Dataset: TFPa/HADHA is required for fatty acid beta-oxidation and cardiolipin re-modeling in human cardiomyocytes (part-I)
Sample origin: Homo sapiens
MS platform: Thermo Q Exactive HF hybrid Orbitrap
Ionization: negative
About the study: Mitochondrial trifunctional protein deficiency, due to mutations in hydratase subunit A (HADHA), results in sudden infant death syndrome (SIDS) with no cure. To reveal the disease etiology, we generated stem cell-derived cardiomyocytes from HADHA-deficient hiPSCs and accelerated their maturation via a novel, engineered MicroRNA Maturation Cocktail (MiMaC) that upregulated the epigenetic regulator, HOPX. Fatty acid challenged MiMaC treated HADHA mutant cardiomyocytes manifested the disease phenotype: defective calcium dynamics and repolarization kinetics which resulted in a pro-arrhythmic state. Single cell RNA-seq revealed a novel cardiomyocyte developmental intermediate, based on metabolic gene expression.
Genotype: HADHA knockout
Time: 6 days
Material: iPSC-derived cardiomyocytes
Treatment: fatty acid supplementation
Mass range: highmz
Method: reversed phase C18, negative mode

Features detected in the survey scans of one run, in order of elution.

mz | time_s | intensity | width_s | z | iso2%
1811.3947 | 392 | 2.3e4 | 5 | - | -
1341.9628 | 392 | 2.0e4 | 3 | 1 | 64
1506.2276 | 392 | 1.9e4 | 2 | 1 | -
1322.1349 | 392 | 1.9e4 | 2 | 1 | -
1295.9006 | 392 | 1.7e4 | 2 | 1 | 53
1689.3536 | 393 | 9.3e4 | 5 | - | -
1355.8777 | 393 | 7.3e4 | 4 | 1 | -
1738.3411 | 393 | 7.0e4 | 4 | 1 | -
1834.3567 | 393 | 4.4e4 | 5 | 1 | 79
1415.8991 | 393 | 4.1e4 | 4 | 1 | 47
1565.2369 | 393 | 3.1e4 | 6 | 1 | -
1848.3739 | 393 | 2.5e4 | 3 | 1 | 62
1830.3660 | 393 | 2.1e4 | 2 | - | -
1719.8605 | 393 | 2.0e4 | 2 | - | -
1409.9871 | 393 | 1.8e4 | 2 | 1 | -
1813.3863 | 393 | 1.8e4 | 4 | - | -
1679.8581 | 393 | 2.0e4 | 3 | - | -
1677.8628 | 393 | 4.2e4 | 3 | 2 | -
1837.3488 | 393 | 2.0e4 | 5 | - | -
1409.0680 | 393 | 4.5e4 | 4 | 1 | -
1802.8998 | 393 | 4.4e4 | 3 | 1 | -
1729.3872 | 393 | 4.1e4 | 2 | 1 | -
1673.8491 | 393 | 3.7e4 | 4 | 2 | -
1553.2754 | 393 | 3.0e4 | 4 | 1 | 64
1810.3865 | 393 | 2.2e4 | 2 | - | -
1818.4127 | 393 | 2.1e4 | 3 | 1 | -
1460.2119 | 393 | 1.9e4 | 2 | 1 | -
1737.3427 | 393 | 1.9e4 | 3 | - | -
1814.3993 | 393 | 1.8e4 | 4 | 1 | -
1539.2623 | 394 | 6.0e4 | 4 | - | -
1491.2078 | 394 | 4.9e4 | 3 | 1 | -
1706.3532 | 394 | 4.4e4 | 5 | 1 | 60
1666.3511 | 394 | 4.0e4 | 3 | - | -
1671.8575 | 394 | 3.9e4 | 3 | - | -
1675.3638 | 394 | 3.6e4 | 4 | - | -
1789.8926 | 394 | 3.5e4 | 4 | - | -
1357.8834 | 394 | 2.8e4 | 5 | - | -
1828.3332 | 394 | 2.7e4 | 4 | 1 | -
1842.3564 | 394 | 2.6e4 | 4 | - | -
1684.8711 | 394 | 2.3e4 | 3 | 1 | -
1801.4000 | 394 | 2.2e4 | 4 | - | -
1661.8328 | 394 | 2.2e4 | 4 | - | -
1815.9096 | 394 | 1.9e4 | 4 | - | -
1707.8503 | 394 | 1.8e4 | 4 | 2 | -
1789.3921 | 394 | 4.9e4 | 5 | - | -
1664.8560 | 394 | 4.5e4 | 3 | 1 | 54
1624.3474 | 394 | 3.9e4 | 3 | 1 | 52
1803.4014 | 394 | 3.3e4 | 3 | - | -
1679.3688 | 394 | 2.6e4 | 3 | - | -
1702.3619 | 394 | 2.5e4 | 1 | - | -
1670.8553 | 394 | 2.2e4 | 3 | - | -
1713.8457 | 394 | 1.8e4 | 4 | - | -
1408.0645 | 394 | 3.1e4 | 4 | 2 | -
1674.8438 | 394 | 2.3e4 | 4 | 1 | -
1395.0585 | 394 | 4.6e4 | 5 | 2 | -
1801.8980 | 394 | 4.5e4 | 4 | 2 | -
1672.8543 | 394 | 4.2e4 | 3 | - | -
1788.8893 | 394 | 4.1e4 | 4 | - | -
1756.3468 | 394 | 3.8e4 | 6 | 1 | -
1418.1931 | 394 | 2.9e4 | 2 | 1 | 53
1409.5687 | 394 | 2.6e4 | 4 | - | -
1658.8527 | 394 | 2.6e4 | 3 | 1 | -
1479.9887 | 394 | 2.6e4 | 10 | - | -
1527.2583 | 394 | 2.6e4 | 4 | 1 | 52
1817.3603 | 394 | 2.3e4 | 2 | - | -
1473.1561 | 394 | 2.1e4 | 3 | 1 | 63
1493.2227 | 394 | 2.1e4 | 3 | 1 | -
1814.9029 | 394 | 1.9e4 | 4 | - | -
1695.3519 | 394 | 1.9e4 | 3 | - | -
1710.3520 | 394 | 1.8e4 | 5 | 1 | -
1693.8422 | 394 | 1.7e4 | 3 | 1 | -
1744.3324 | 395 | 6.9e4 | 6 | - | -
1594.2719 | 395 | 4.3e4 | 6 | - | -
1401.1124 | 395 | 4.0e4 | 3 | 1 | 54
1382.0499 | 395 | 3.9e4 | 5 | 2 | -
1513.2486 | 395 | 3.6e4 | 4 | - | -
1690.3502 | 395 | 3.5e4 | 5 | - | -
1979.4472 | 395 | 2.9e4 | 6 | - | -
1822.3551 | 395 | 2.8e4 | 5 | 1 | -
1790.3941 | 395 | 2.7e4 | 4 | - | -
1682.3381 | 395 | 2.3e4 | 3 | - | -
1667.3417 | 395 | 2.1e4 | 4 | - | -
1772.3497 | 395 | 2.1e4 | 5 | - | -
1703.3737 | 395 | 2.0e4 | 3 | 1 | -
1786.3534 | 395 | 2.0e4 | 4 | 1 | -
1816.3266 | 395 | 1.9e4 | 5 | - | -
1651.8472 | 395 | 2.6e4 | 2 | 1 | 53
1652.3557 | 395 | 2.4e4 | 3 | 2 | -
1647.8327 | 395 | 1.9e4 | 4 | 2 | -
1680.3442 | 395 | 3.3e4 | 5 | - | -
1758.3259 | 396 | 1.8e4 | 5 | 1 | 90
1743.3368 | 396 | 9.4e4 | 6 | - | -
1700.3287 | 396 | 7.0e4 | 3 | - | -
1712.3281 | 396 | 4.8e4 | 4 | 1 | -
1745.3277 | 396 | 4.6e4 | 6 | 1 | -
1514.2507 | 396 | 4.5e4 | 4 | - | -
1808.3442 | 396 | 3.7e4 | 4 | 1 | 81
1794.3273 | 396 | 3.0e4 | 3 | 1 | 79
1598.3350 | 396 | 2.9e4 | 4 | 1 | 53
1782.3392 | 396 | 2.8e4 | 6 | 1 | 68
1333.1499 | 396 | 2.8e4 | 2 | 1 | 50
1683.3347 | 396 | 2.7e4 | 5 | - | -
1824.3435 | 396 | 2.2e4 | 6 | 1 | 74
1762.3423 | 396 | 2.0e4 | 3 | 1 | -
1980.4502 | 396 | 1.8e4 | 7 | - | -
1774.3368 | 396 | 1.7e4 | 5 | - | -
1370.0533 | 396 | 2.2e4 | 4 | - | -
1716.3281 | 396 | 5.5e4 | 4 | 1 | -
1719.3014 | 396 | 3.6e4 | 4 | 1 | -
1701.3316 | 396 | 7.1e4 | 4 | 1 | -
1715.3455 | 396 | 5.8e4 | 4 | - | -
1730.3094 | 396 | 3.7e4 | 4 | 1 | 45
1703.2870 | 396 | 3.0e4 | 2 | 1 | -
1681.3415 | 396 | 3.0e4 | 4 | - | -
1811.3169 | 396 | 1.8e4 | 3 | 1 | 61
1722.3091 | 396 | 1.8e4 | 3 | - | -
1747.3208 | 397 | 1.8e4 | 5 | 1 | -
1718.3153 | 397 | 4.8e4 | 4 | - | -
1608.2948 | 397 | 4.1e4 | 4 | - | -
1691.3187 | 397 | 2.0e4 | 3 | - | -
1556.2883 | 397 | 1.8e4 | 3 | - | -
1692.2863 | 397 | 1.9e4 | 2 | - | -
1627.2209 | 397 | 2.3e4 | 4 | - | -
1721.2893 | 397 | 2.0e4 | 3 | - | -
1436.2058 | 397 | 1.9e4 | 2 | 1 | 46
1693.2687 | 397 | 1.8e4 | 2 | - | -
1557.2967 | 397 | 1.8e4 | 2 | - | -
1665.3109 | 397 | 1.8e4 | 2 | 1 | -
1237.7653 | 399 | 1.7e4 | 5 | - | -
1213.7665 | 399 | 1.1e5 | 6 | 1 | -
1594.2736 | 402 | 3.8e4 | 4 | 1 | 21
1218.8026 | 403 | 6.4e4 | 13 | - | -
1217.7987 | 404 | 9.1e4 | 13 | - | -
1219.8055 | 404 | 2.8e4 | 11 | - | -
1239.7807 | 404 | 3.5e4 | 10 | 1 | -
1587.2795 | 406 | 1.9e4 | 4 | 1 | 35
1399.8644 | 407 | 4.1e4 | 1 | - | -
1593.2710 | 408 | 1.3e5 | 3 | 1 | 110
1554.1861 | 408 | 1.1e5 | 3 | 1 | 50
1576.1669 | 408 | 8.7e4 | 3 | 1 | 50
1423.9103 | 408 | 6.8e4 | 4 | 1 | 47
1642.1302 | 408 | 4.8e4 | 4 | 1 | 88
1666.1730 | 408 | 4.7e4 | 4 | 1 | 86
1582.2755 | 408 | 4.3e4 | 2 | 1 | 40
1602.1803 | 408 | 3.6e4 | 3 | 1 | -
1677.2862 | 408 | 3.2e4 | 3 | 1 | 59
1409.8899 | 408 | 3.2e4 | 4 | 1 | 37
1660.1574 | 408 | 2.7e4 | 4 | 1 | 78
1608.2809 | 408 | 2.3e4 | 5 | 1 | 53
1366.8950 | 408 | 2.2e4 | 4 | 1 | -
1427.1300 | 408 | 2.1e4 | 4 | 1 | 59
1707.1744 | 408 | 1.7e4 | 4 | - | -
1565.2480 | 408 | 1.2e5 | 1 | - | -
1580.1993 | 408 | 5.3e4 | 4 | 1 | -
1570.2721 | 408 | 4.6e4 | 3 | 1 | -
1365.8908 | 409 | 5.1e4 | 4 | - | -
1422.8614 | 409 | 1.8e4 | 1 | - | -
1374.1658 | 409 | 1.3e5 | 3 | 1 | 47
1672.2730 | 409 | 5.6e4 | 3 | 1 | 68
1569.2706 | 409 | 4.5e4 | 3 | - | -
1588.1897 | 409 | 3.4e4 | 3 | 1 | -
1649.2422 | 409 | 3.4e4 | 3 | 1 | 71
1582.2586 | 409 | 3.0e4 | 2 | - | -
1646.2568 | 409 | 3.8e4 | 3 | - | -
1400.1789 | 409 | 3.0e4 | 3 | 1 | 53
1557.2556 | 409 | 1.9e4 | 3 | 1 | -
1754.2724 | 409 | 1.9e4 | 3 | 1 | 54
1243.8143 | 409 | 1.8e4 | 7 | 1 | 29
1618.3494 | 409 | 1.8e4 | 3 | 1 | 52
1426.8877 | 409 | 1.8e4 | 4 | - | -
1479.8968 | 410 | 9.6e4 | 4 | 1 | 42
1441.8444 | 410 | 3.4e4 | 4 | - | -
1431.8018 | 410 | 2.5e4 | 4 | - | -
1604.1897 | 410 | 2.4e4 | 4 | 1 | -
1435.8414 | 410 | 2.0e4 | 4 | - | -
1622.2092 | 410 | 1.8e4 | 3 | 1 | -
1497.8565 | 410 | 1.8e4 | 3 | - | -
1405.8569 | 410 | 1.2e5 | 4 | - | -
1455.8525 | 410 | 7.2e4 | 4 | - | -
1451.8632 | 410 | 6.0e4 | 4 | 1 | 43
1359.8498 | 410 | 5.9e4 | 4 | 1 | 40
1395.8274 | 410 | 5.4e4 | 4 | - | -
1457.8509 | 410 | 5.1e4 | 4 | - | -
1407.8638 | 410 | 4.3e4 | 4 | 1 | -
1647.2644 | 410 | 3.9e4 | 3 | 1 | -
1482.8733 | 410 | 3.4e4 | 4 | 1 | -
1626.1775 | 410 | 1.8e4 | 3 | 1 | 44
1406.8600 | 411 | 9.5e4 | 4 | - | -
1442.8470 | 411 | 3.0e4 | 4 | - | -
1432.8053 | 411 | 2.2e4 | 4 | - | -
1436.8453 | 411 | 1.7e4 | 5 | - | -
1456.8555 | 412 | 5.7e4 | 4 | - | -
1487.8619 | 412 | 3.1e4 | 4 | 1 | 43
1423.8489 | 412 | 1.9e4 | 2 | - | -
1396.8304 | 412 | 4.7e4 | 4 | - | -
1458.8413 | 412 | 4.2e4 | 4 | 1 | 40
1501.8799 | 412 | 3.9e4 | 4 | 1 | 41
1433.8007 | 412 | 2.4e4 | 4 | 1 | -
1443.8415 | 412 | 1.9e4 | 4 | - | -
1477.8306 | 412 | 1.9e4 | 3 | 1 | -
